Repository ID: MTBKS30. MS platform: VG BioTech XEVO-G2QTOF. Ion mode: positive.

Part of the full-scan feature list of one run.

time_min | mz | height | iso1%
5.36 | 485.258 | 3.1e2 | -
5.37 | 547.198 | 4.8e2 | -
5.37 | 585.236 | 3.3e2 | -
5.37 | 608.287 | 3.2e2 | -
5.37 | 585.217 | 4.2e2 | 29
5.38 | 552.241 | 3.5e2 | -
5.38 | 342.153 | 4.9e2 | -
5.38 | 794.366 | 4.7e2 | -
5.38 | 155.108 | 3.6e2 | -
5.38 | 794.337 | 3.2e2 | -
5.38 | 719.337 | 5.9e2 | -
5.38 | 170.084 | 3.8e2 | -
5.39 | 794.351 | 4.6e2 | -
5.40 | 590.283 | 4.7e2 | -
5.40 | 784.425 | 3.5e2 | -
5.40 | 577.310 | 4.2e2 | -
5.40 | 707.376 | 7.5e2 | -
5.40 | 708.388 | 3.0e2 | -
5.40 | 590.272 | 4.4e2 | -
5.40 | 784.390 | 3.0e2 | -
5.40 | 128.947 | 2.9e2 | -
5.41 | 708.375 | 7.9e2 | -
5.41 | 805.346 | 6.0e2 | 53
5.42 | 610.303 | 4.7e2 | -
5.42 | 255.209 | 3.9e2 | -
5.42 | 422.208 | 2.9e2 | -
5.42 | 785.426 | 5.0e2 | -
5.42 | 184.985 | 3.3e2 | -
5.42 | 405.282 | 3.0e2 | -
5.42 | 424.295 | 6.0e2 | -
5.42 | 806.340 | 3.4e2 | 52
5.42 | 422.196 | 3.4e2 | -
5.42 | 424.282 | 2.9e2 | -
5.43 | 501.319 | 4.2e2 | -
5.43 | 805.345 | 6.3e2 | -
5.43 | 155.106 | 3.3e2 | -
5.44 | 405.274 | 3.9e2 | -
5.44 | 785.408 | 4.8e2 | 26
5.44 | 112.017 | 6.3e2 | -
5.44 | 768.403 | 5.6e2 | -
